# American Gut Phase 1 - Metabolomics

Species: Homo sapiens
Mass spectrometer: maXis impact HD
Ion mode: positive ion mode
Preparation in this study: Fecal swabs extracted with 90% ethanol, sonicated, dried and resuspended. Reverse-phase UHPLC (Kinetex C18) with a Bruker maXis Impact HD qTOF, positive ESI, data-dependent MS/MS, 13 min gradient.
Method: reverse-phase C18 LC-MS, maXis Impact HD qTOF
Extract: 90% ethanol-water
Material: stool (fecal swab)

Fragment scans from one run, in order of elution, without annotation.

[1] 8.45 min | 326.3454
(326.3415,1000)
(285.3046,102)
(284.2946,184)
(283.1509,68)
(282.2746,50)
(271.2537,60)
(239.1532,52)
(215.1780,55)
(187.1475,163)
(185.1394,89)
(185.0962,76)
(177.0935,50)
(176.0933,79)
(173.1334,55)
(157.9695,108)
(129.0698,50)
(96.0121,79)
(95.0882,68)

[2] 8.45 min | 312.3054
(280.7012,1000)
(270.2407,422)
(231.1277,422)
(199.1471,400)
(153.1336,422)
(95.0855,756)

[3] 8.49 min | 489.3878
(487.8444,39)
(487.3797,31)
(487.3286,108)
(475.3717,25)
(461.3826,47)
(449.2544,25)
(441.2308,27)
(426.3484,31)
(341.3459,23)
(340.3163,23)
(339.3273,42)
(337.3088,69)
(313.3013,94)
(312.6678,23)
(312.2994,269)
(311.2945,1000)
(293.2832,25)
(177.1132,61)
(109.1014,31)
(97.0958,29)
(95.0861,41)
(89.0596,123)

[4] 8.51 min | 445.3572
(443.3370,105)
(425.3393,53)
(417.3646,33)
(401.4044,68)
(369.3062,28)
(327.2897,40)
(312.3006,208)
(312.2619,33)
(311.2961,1000)
(311.2530,28)
(249.1344,40)
(246.1038,33)
(242.2821,30)
(221.1186,48)
(188.0383,38)
(146.9583,33)
(146.0770,35)
(137.1372,37)
(123.1156,35)
(95.0854,37)
(91.0756,55)
(89.0613,40)

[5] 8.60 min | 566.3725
(566.3734,1000)
(421.2469,51)
(345.2352,49)
(311.2907,42)
(310.3127,148)
(309.3258,63)
(309.2809,60)
(283.2646,52)
(282.2853,105)
(271.2250,41)
(255.2372,55)
(244.1649,41)
(228.2049,82)
(227.2024,911)
(199.1718,48)
(199.1310,52)
(135.1170,42)
(133.0826,95)
(117.0933,57)
(115.0751,53)
(89.0595,66)
(78.0639,46)

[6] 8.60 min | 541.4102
(541.4051,1000)
(539.4338,70)
(510.4283,51)
(463.2845,47)
(389.2617,56)
(291.2283,72)
(283.2852,60)
(282.2752,148)
(228.2060,125)
(227.1999,777)
(227.1705,46)
(199.1706,76)
(184.1802,56)
(177.1114,144)
(176.1355,46)
(171.1382,49)
(162.1206,47)
(117.0894,58)
(108.0858,51)
(99.0775,74)
(98.9841,53)
(81.0321,47)

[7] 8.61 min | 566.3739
(566.3718,1000)
(564.5367,26)
(564.3912,83)
(563.8849,43)
(563.3678,36)
(341.1925,21)
(328.3815,24)
(310.3122,51)
(309.2817,37)
(283.2641,33)
(282.2832,31)
(281.1535,22)
(255.2302,29)
(233.1676,21)
(229.2047,21)
(228.2018,41)
(227.2006,281)
(199.1689,54)
(199.1319,39)
(191.1385,21)
(186.1262,19)
(175.1399,19)

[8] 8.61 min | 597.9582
(595.3956,294)
(576.5831,242)
(487.3260,419)
(339.3307,278)
(311.2937,242)
(301.2256,246)
(289.2366,427)
(233.1790,516)
(231.2008,641)
(228.1664,246)
(227.2058,484)
(214.1549,1000)
(202.1079,302)
(185.1368,633)
(185.1134,250)
(175.1355,484)
(173.1522,682)
(171.1408,343)
(117.0905,976)
(115.1116,871)
(87.0438,363)
(81.0281,419)

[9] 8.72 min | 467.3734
(467.3709,1000)
(465.4435,122)
(464.4428,56)
(451.3708,69)
(447.4409,66)
(440.3595,102)
(435.1218,53)
(405.3776,51)
(401.2996,56)
(360.1792,53)
(357.0797,66)
(342.2448,69)
(323.2878,56)
(227.7866,71)
(227.1998,157)
(221.1440,66)
(182.1359,74)
(173.1213,96)
(149.0233,56)
(134.0892,51)
(133.0880,81)
(126.0204,53)

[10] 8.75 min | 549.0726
(312.2942,67)
(311.2932,278)
(297.2849,72)
(296.2930,52)
(291.2140,83)
(282.2822,65)
(233.1725,208)
(228.2058,91)
(227.2020,1000)
(200.1734,95)
(199.1690,496)
(177.1388,62)
(175.1328,196)
(172.1331,60)
(171.1400,85)
(163.9284,48)
(155.1013,50)
(146.1106,103)
(121.0623,58)
(117.0918,468)
(115.0724,68)
(82.0782,48)

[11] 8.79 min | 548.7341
(425.2967,231)
(349.2598,110)
(311.3004,153)
(296.2586,108)
(282.2880,133)
(256.2357,143)
(255.2297,368)
(233.1765,143)
(227.2043,278)
(204.1553,343)
(199.1697,158)
(176.1362,98)
(175.1319,952)
(172.1400,113)
(171.1390,672)
(146.1101,153)
(134.9417,100)
(118.0933,110)
(117.0917,1000)
(115.0822,105)
(99.0785,120)
(87.0462,110)

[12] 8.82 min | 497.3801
(497.3830,1000)
(494.5601,36)
(494.3934,45)
(494.2971,36)
(458.3441,59)
(457.3332,43)
(449.4094,36)
(439.3688,36)
(435.3638,91)
(375.3566,43)
(283.2575,32)
(268.1761,48)
(267.1721,88)
(227.1996,50)
(221.1457,34)
(215.1466,52)
(177.0873,36)
(171.1373,54)
(125.1319,43)
(123.0784,41)
(109.1056,36)
(98.9855,682)

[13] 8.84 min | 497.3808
(497.3852,656)
(495.4943,60)
(495.2440,70)
(494.5615,126)
(494.4711,54)
(458.3448,72)
(457.3500,148)
(439.3738,68)
(438.3729,54)
(436.3658,72)
(435.3574,132)
(362.2233,54)
(323.3022,72)
(309.6619,76)
(267.8168,54)
(267.1744,204)
(163.1529,66)
(137.1336,52)
(116.9929,122)
(109.1036,74)
(99.0866,54)
(98.9843,1000)

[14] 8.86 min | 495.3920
(495.3920,43)
(492.5117,45)
(492.3474,39)
(465.3607,39)
(464.1536,54)
(436.3579,82)
(435.3617,97)
(297.2904,39)
(268.1715,165)
(267.1737,288)
(240.1647,62)
(233.1891,52)
(195.1414,39)
(172.1400,52)
(171.1447,45)
(157.1221,41)
(155.0054,41)
(151.1556,82)
(121.0122,62)
(98.9851,1000)
(95.0854,47)
(81.0710,66)

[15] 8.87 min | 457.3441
(457.3459,1000)
(454.3513,86)
(416.1965,66)
(411.2696,72)
(407.3649,66)
(398.0205,56)
(323.3133,72)
(275.2000,76)
(249.2351,112)
(233.1801,79)
(226.1702,86)
(217.1069,92)
(191.0944,79)
(133.0880,76)
(111.1117,82)

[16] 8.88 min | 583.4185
(581.4410,556)
(580.4117,635)
(564.5211,397)
(558.0134,556)
(545.4519,397)
(506.1654,476)
(463.4153,619)
(322.1891,508)
(311.2957,1000)
(302.3050,508)
(284.2631,413)
(274.1734,445)
(267.9405,381)
(255.7133,428)
(255.2280,698)
(207.9426,381)
(175.1291,952)
(169.0877,508)
(166.0985,508)
(117.0899,428)
(98.9861,619)
(81.0322,508)

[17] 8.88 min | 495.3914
(495.3889,44)
(493.2328,44)
(492.4675,36)
(457.3228,27)
(453.3632,51)
(435.3611,191)
(435.2546,34)
(373.3821,27)
(268.1755,66)
(267.1711,159)
(259.1221,32)
(255.2360,54)
(229.0126,36)
(223.1146,28)
(183.1723,39)
(165.1660,44)
(160.9052,32)
(151.1473,43)
(116.9946,127)
(98.9846,1000)
(98.8809,32)
(83.0863,34)

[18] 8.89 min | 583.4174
(583.4191,1000)
(581.4293,127)
(580.5157,63)
(580.4457,75)
(580.3845,68)
(558.0120,63)
(475.9969,52)
(453.3282,52)
(436.2022,42)
(400.7753,50)
(365.1856,49)
(341.1948,42)
(314.3138,50)
(292.2033,46)
(255.2399,88)
(245.9376,88)
(191.9545,42)
(117.0918,98)
(103.0490,47)
(98.9830,68)
(97.1010,42)
(89.0543,55)

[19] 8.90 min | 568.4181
(566.5700,140)
(566.4058,120)
(565.5715,125)
(565.5115,107)
(548.3461,75)
(350.2293,75)
(310.3124,338)
(291.2192,96)
(284.2859,73)
(283.2806,81)
(282.2770,270)
(243.1602,73)
(234.1779,125)
(233.1724,223)
(227.2023,187)
(227.1718,65)
(175.1362,400)
(157.1235,70)
(146.1130,255)
(117.0924,1000)
(95.0827,99)
(89.0591,68)

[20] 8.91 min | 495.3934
(493.5422,32)
(492.4592,35)
(457.3417,28)
(449.4049,28)
(436.3634,85)
(435.3565,285)
(376.4041,40)
(359.3565,31)
(317.2692,35)
(282.1623,31)
(268.2286,31)
(268.1772,31)
(267.1695,291)
(251.0422,31)
(234.9121,31)
(219.1022,26)
(151.1515,42)
(116.9953,78)
(98.9846,1000)
(98.9515,40)
(93.9924,34)
(89.0588,35)

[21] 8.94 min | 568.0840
(566.5740,106)
(565.5636,520)
(480.3230,100)
(311.2892,134)
(310.3127,295)
(299.3003,106)
(286.2469,100)
(283.2779,100)
(282.2802,380)
(281.2914,407)
(233.1746,489)
(228.8422,119)
(227.2019,122)
(204.1543,249)
(175.1331,1000)
(166.1268,128)
(157.1182,103)
(146.1132,100)
(135.0984,164)
(117.0912,666)
(115.0769,207)
(108.0875,243)

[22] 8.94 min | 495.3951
(493.8266,22)
(492.4153,41)
(477.8395,24)
(461.4304,23)
(457.3464,83)
(454.4400,29)
(437.3657,59)
(436.3563,106)
(435.3592,250)
(268.3316,23)
(267.1741,270)
(257.1290,21)
(255.2386,28)
(221.1370,24)
(215.1868,39)
(175.1238,22)
(123.1149,29)
(116.9929,38)
(98.9843,1000)
(85.1029,38)
(85.0881,30)
(75.0459,27)

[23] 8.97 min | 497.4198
(497.4172,253)
(495.4631,61)
(495.4026,129)
(494.5578,40)
(494.4220,26)
(458.3475,24)
(458.1765,24)
(457.3401,97)
(453.4334,22)
(436.3654,169)
(435.3510,198)
(268.1757,29)
(267.1729,137)
(222.1491,24)
(181.1183,37)
(179.1726,24)
(169.2006,40)
(149.1290,31)
(137.1306,22)
(116.9929,32)
(98.9844,1000)
(87.0451,65)

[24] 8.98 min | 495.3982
(495.4023,158)
(438.3790,22)
(437.3634,62)
(436.3616,78)
(435.3592,369)
(373.3804,25)
(323.9551,27)
(267.1740,224)
(256.2599,33)
(221.1358,23)
(184.2015,25)
(175.1278,32)
(173.0175,28)
(146.0922,30)
(133.0855,22)
(125.1307,35)
(116.9936,93)
(99.0835,25)
(98.9846,1000)
(89.0605,32)
(85.0992,67)
(81.0335,28)

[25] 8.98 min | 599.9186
(597.4255,208)
(596.6210,107)
(508.8444,140)
(457.3157,140)
(344.2942,134)
(333.1818,134)
(311.2950,218)
(256.2363,143)
(255.2334,349)
(253.2068,94)
(239.9492,98)
(228.2050,228)
(227.2013,1000)
(203.0512,107)
(186.1278,147)
(175.1306,140)
(166.1006,202)
(151.1501,85)
(133.0865,176)
(109.1023,85)
(101.0587,88)
(87.0450,280)

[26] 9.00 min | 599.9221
(597.4301,800)
(597.2816,174)
(320.7376,158)
(313.3073,163)
(307.2577,174)
(283.2631,237)
(268.1613,195)
(266.8972,163)
(256.2340,153)
(255.2353,458)
(236.1312,158)
(227.2028,1000)
(173.1377,147)
(173.0817,147)
(171.1392,284)
(166.0983,384)
(164.1198,137)
(137.0877,174)
(120.0926,226)
(117.0892,279)
(115.0767,158)
(89.0485,147)

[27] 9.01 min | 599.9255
(599.9279,741)
(598.3059,120)
(597.5080,139)
(597.4470,333)
(567.2994,130)
(506.6870,148)
(344.2196,125)
(339.2846,153)
(333.1905,125)
(255.2328,921)
(228.2027,241)
(227.2020,1000)
(211.1780,134)
(175.0878,125)
(167.1012,125)
(144.0790,125)
(134.0863,120)
(124.0880,250)
(121.1060,125)
(117.0902,380)
(85.0974,125)
(75.0417,153)

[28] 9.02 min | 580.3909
(580.3896,1000)
(566.5462,51)
(564.5682,67)
(563.5471,52)
(559.8560,43)
(553.8498,44)
(496.8274,43)
(310.3116,56)
(283.2660,58)
(282.2782,87)
(267.1741,61)
(255.2283,54)
(242.0672,42)
(227.2011,130)
(215.1406,57)
(210.8884,56)
(186.1230,44)
(175.1333,75)
(146.0813,42)
(137.0994,44)
(118.0929,57)
(117.0900,42)

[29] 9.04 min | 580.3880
(580.3878,1000)
(578.5794,33)
(578.4119,64)
(578.3393,35)
(577.9130,79)
(577.4370,30)
(566.5480,26)
(563.4807,49)
(496.8362,26)
(436.3570,30)
(310.3054,32)
(299.3052,26)
(282.2806,65)
(256.2348,32)
(255.2339,173)
(233.1718,24)
(228.2047,32)
(228.1552,30)
(227.1991,154)
(147.0515,28)
(135.1221,24)
(81.0318,30)

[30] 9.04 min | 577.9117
(577.9097,897)
(576.4096,548)
(576.3266,254)
(575.3982,484)
(575.3600,730)
(569.4031,389)
(324.2865,595)
(311.1870,286)
(308.2953,405)
(302.2164,294)
(282.2771,262)
(280.2633,278)
(255.2340,1000)
(228.2046,452)
(227.2012,746)
(221.1371,246)
(215.9127,262)
(175.1190,460)
(166.1348,294)
(139.0894,437)
(139.0199,294)
(89.0617,294)

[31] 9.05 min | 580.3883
(580.3873,1000)
(578.5137,33)
(578.4171,105)
(577.9055,47)
(565.4523,30)
(508.3186,33)
(475.8053,26)
(435.3658,35)
(435.3411,30)
(341.3077,56)
(325.3032,26)
(283.2701,37)
(282.2784,142)
(258.1662,29)
(255.2329,30)
(227.2072,36)
(215.1430,30)
(190.9010,29)
(165.0884,30)
(101.0619,53)
(99.0791,26)
(98.9864,34)

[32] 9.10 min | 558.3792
(558.3740,681)
(556.5157,61)
(556.3812,112)
(555.4282,113)
(540.3787,54)
(515.3191,84)
(503.3170,51)
(393.2014,42)
(349.3203,41)
(283.2595,67)
(255.2357,54)
(233.1749,46)
(191.9045,39)
(183.0872,41)
(127.0646,39)
(126.0676,109)
(125.0872,145)
(124.0873,1000)
(99.1222,46)
(99.0821,55)
(98.9818,70)
(87.0444,177)

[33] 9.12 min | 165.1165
(165.1128,418)
(163.0820,69)
(148.0854,192)
(139.0857,45)
(136.0734,38)
(136.0469,63)
(125.0709,116)
(124.0880,1000)
(123.0940,60)
(120.0539,51)
(84.0449,49)

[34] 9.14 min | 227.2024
(227.2019,1000)
(209.1545,81)
(170.0672,81)
(150.0610,51)
(109.1032,57)
(95.0884,117)

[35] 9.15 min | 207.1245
(207.1268,1000)
(194.8598,56)
(166.0959,195)
(165.1145,536)
(164.1248,99)
(150.0693,59)
(148.0877,288)
(125.0735,75)
(124.0866,61)
(113.1208,53)
(84.0414,75)
(83.0614,64)
(80.0480,45)

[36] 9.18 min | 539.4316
(539.4322,1000)
(537.5417,188)
(537.4362,79)
(480.3408,82)
(479.3542,70)
(341.2387,73)
(299.3042,134)
(286.0059,73)
(283.2841,131)
(282.3248,91)
(282.2803,742)
(281.3173,234)
(254.2575,76)
(252.2624,85)
(241.2368,97)
(241.1613,79)
(199.1549,88)
(198.9121,82)
(117.0900,79)
(115.1119,82)
(98.9845,106)
(87.0415,122)

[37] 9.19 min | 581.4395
(581.4395,1000)

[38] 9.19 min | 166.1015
(164.1187,35)
(150.0684,92)
(148.0720,29)
(125.0827,192)
(124.0870,1000)
(94.0677,53)
(84.0480,33)
(83.0600,117)

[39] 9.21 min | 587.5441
(587.5509,1000)
(585.4536,139)
(585.3958,56)
(584.4521,484)
(583.4493,74)
(558.0106,41)
(530.3791,38)
(393.9668,29)
(267.1880,26)
(233.1760,109)
(219.0861,26)
(204.1559,29)
(200.1300,35)
(191.1465,27)
(175.1339,113)
(151.1259,35)
(146.1098,56)
(145.1010,38)
(119.1089,28)
(117.0904,32)
(95.0885,32)
(81.0335,25)

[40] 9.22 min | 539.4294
(539.4324,1000)
(537.5313,369)
(537.4286,71)
(536.8746,55)
(536.2361,60)
(479.4112,45)
(479.3303,83)
(440.2167,57)
(425.3088,69)
(372.1023,60)
(313.2503,67)
(283.2674,79)
(282.2813,574)
(267.0029,48)
(227.1977,62)
(212.2018,55)
(207.0306,60)
(194.1537,50)
(111.1206,52)
(102.0786,112)
(101.0620,60)
(87.0453,64)

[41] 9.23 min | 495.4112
(493.3858,49)
(493.3124,44)
(493.2342,38)
(492.4556,36)
(479.3965,40)
(457.3471,95)
(454.3386,135)
(453.3248,64)
(447.2179,40)
(438.3566,40)
(435.3646,150)
(373.3776,36)
(286.2838,45)
(268.1723,110)
(267.1759,191)
(255.2330,117)
(178.1406,38)
(171.0131,40)
(133.0847,62)
(98.9850,1000)
(87.0473,104)
(79.0501,59)

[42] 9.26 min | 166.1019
(166.0987,1000)
(150.0607,31)
(149.0917,24)
(149.0736,32)
(148.0855,59)
(141.1735,32)
(126.0675,40)
(125.0902,40)
(125.0676,41)
(124.0864,499)
(112.0879,49)
(97.0378,22)
(84.0461,105)

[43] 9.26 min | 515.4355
(512.5033,94)
(351.2114,72)
(345.1100,69)
(285.0051,64)
(256.2352,67)
(255.2389,81)
(245.1640,69)
(230.0076,44)
(229.2054,44)
(229.0898,67)
(228.2066,164)
(227.1998,1000)
(209.1528,75)
(200.1713,208)
(133.0649,53)
(107.0879,61)
(84.0383,56)

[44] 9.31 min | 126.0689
(126.0671,1000)
(124.0881,126)
(110.0536,60)
(84.0660,55)
(80.0484,38)

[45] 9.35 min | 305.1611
(303.1393,755)
(270.3110,551)
(244.0720,510)
(176.0777,775)
(91.0546,1000)

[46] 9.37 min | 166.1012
(166.0974,1000)
(150.0658,20)
(149.0858,15)
(127.0509,14)
(125.0770,128)
(124.0873,462)
(122.1015,40)
(85.0389,55)
(84.0817,25)
(84.0429,24)
(83.0593,16)

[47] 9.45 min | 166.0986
(166.0992,1000)
(149.0573,23)
(148.0824,29)
(125.1316,26)
(125.0757,56)
(124.0866,748)
(124.0646,20)
(123.0687,36)
(111.0807,34)
(107.0593,62)
(84.0492,23)

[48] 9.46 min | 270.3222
(270.3189,1000)
(268.1536,52)
(230.1441,119)
(189.0742,66)
(182.8928,69)
(172.0835,80)
(85.0995,141)

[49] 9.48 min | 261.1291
(261.1329,1000)
(202.1033,63)
(119.0859,36)
(100.9490,99)

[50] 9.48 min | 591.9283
(591.9277,496)
(589.5465,252)
(589.4376,341)
(589.3968,941)
(588.5453,474)
(585.9103,237)
(583.4078,319)
(531.3110,222)
(510.0656,304)
(349.2743,222)
(339.2297,252)
(310.3068,459)
(309.3268,267)
(255.2329,437)
(228.2041,222)
(227.1978,1000)
(211.2077,215)
(176.1360,259)
(145.1041,222)
(98.1073,252)
(89.0615,230)
(83.0911,244)

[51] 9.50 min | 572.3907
(572.3878,1000)
(570.8772,57)
(570.4213,111)
(570.3156,104)
(569.8708,52)
(569.4720,63)
(569.4044,102)
(569.3125,134)
(553.3905,93)
(440.8024,70)
(427.9926,75)
(379.3295,50)
(362.0515,52)
(266.2912,45)
(255.2388,50)
(228.1960,77)
(227.2007,66)
(207.2110,45)
(186.1331,82)
(133.0850,57)
(89.0612,50)
(87.0450,73)

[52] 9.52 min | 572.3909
(572.3915,1000)
(570.4618,84)
(570.4254,86)
(570.3175,38)
(569.4739,77)
(569.3171,32)
(553.4266,45)
(449.4634,32)
(367.3491,41)
(351.2539,44)
(323.2885,38)
(313.2587,29)
(307.9326,47)
(283.2616,109)
(275.2196,38)
(255.2300,77)
(236.0912,41)
(228.2058,55)
(227.1947,41)
(139.0824,54)
(131.1087,51)
(115.1104,33)

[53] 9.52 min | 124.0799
(83.0605,1000)

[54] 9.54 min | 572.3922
(572.3867,1000)
(570.4121,113)
(569.9131,67)
(569.8704,61)
(569.4058,50)
(569.3240,111)
(555.5228,57)
(553.4078,63)
(473.4051,91)
(410.8778,89)
(351.3622,50)
(335.2286,72)
(284.2531,48)
(237.2599,48)
(228.0609,48)
(221.1426,48)
(214.1432,70)
(140.0710,72)
(133.0885,50)
(123.0980,70)
(89.0596,87)
(85.1042,61)

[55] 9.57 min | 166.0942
(166.0973,1000)
(149.0720,47)
(148.0857,28)
(139.0776,31)
(125.0720,99)
(124.0874,984)
(84.0431,29)
(83.0623,71)
(82.0266,36)
(81.0432,51)
(77.8947,21)

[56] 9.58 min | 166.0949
(166.0974,1000)
(149.0845,27)
(148.0853,50)
(126.0656,29)
(125.0876,137)
(124.0866,954)
(109.9540,33)
(107.9679,20)
(85.0770,23)
(84.0398,63)

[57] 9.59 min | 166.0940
(166.0973,1000)
(150.0710,35)
(149.0777,49)
(148.0901,113)
(141.0669,24)
(138.0623,27)
(126.0754,26)
(125.0840,77)
(124.0868,733)
(123.0929,21)
(110.0631,26)
(84.0475,33)
(83.0600,33)

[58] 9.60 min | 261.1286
(261.1299,1000)
(259.1180,68)
(232.1842,104)
(219.0872,50)
(201.2278,119)
(175.0990,101)
(89.0562,83)

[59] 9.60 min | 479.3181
(479.3242,1000)
(477.4258,657)
(477.3784,104)
(476.4203,664)
(476.0160,53)
(463.3669,48)
(436.3697,101)
(436.3128,60)
(419.3380,51)
(419.2352,70)
(399.1479,72)
(339.3455,58)
(283.1761,65)
(282.2780,53)
(267.1710,99)
(256.2456,68)
(217.1973,51)
(184.1137,53)
(142.9506,58)
(116.9958,56)
(98.9839,454)
(83.0858,58)

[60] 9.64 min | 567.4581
(567.4612,1000)
(565.5671,457)
(565.4327,126)
(564.3488,172)
(507.3049,86)
(479.2826,83)
(371.2246,86)
(369.2026,126)
(327.3377,103)
(311.3178,222)
(310.3124,245)
(299.3066,139)
(285.2693,96)
(284.3030,86)
(283.2827,79)
(282.2813,318)
(265.2746,99)
(239.0579,93)
(227.2085,136)
(149.1001,83)
(132.0754,109)
(130.0865,83)

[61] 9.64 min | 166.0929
(161.1691,44)
(150.0670,63)
(148.0920,97)
(126.0749,45)
(125.0820,137)
(125.0442,29)
(124.0863,1000)
(123.0753,39)
(120.0775,31)
(109.0643,37)
(107.0618,34)
(84.0433,91)
(83.0614,94)

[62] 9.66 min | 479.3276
(479.3246,1000)
(477.4214,138)
(477.3509,46)
(476.4262,385)
(476.3075,39)
(475.8759,37)
(464.4492,46)
(461.2443,33)
(447.6852,44)
(435.3517,90)
(429.7098,37)
(348.2691,85)
(311.1353,90)
(308.2231,52)
(247.2438,46)
(212.0608,29)
(209.9919,41)
(149.1313,48)
(148.0070,52)
(113.1310,59)
(98.9836,407)

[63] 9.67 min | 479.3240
(479.3247,1000)
(477.4337,217)
(476.4352,418)
(476.2811,34)
(461.2396,55)
(437.3564,48)
(431.3974,56)
(421.1818,46)
(405.2072,34)
(322.2618,55)
(311.1323,90)
(268.1665,95)
(267.1786,46)
(240.0589,71)
(239.1518,35)
(233.0251,41)
(195.1803,48)
(98.9842,397)
(89.0588,49)
(83.0869,58)
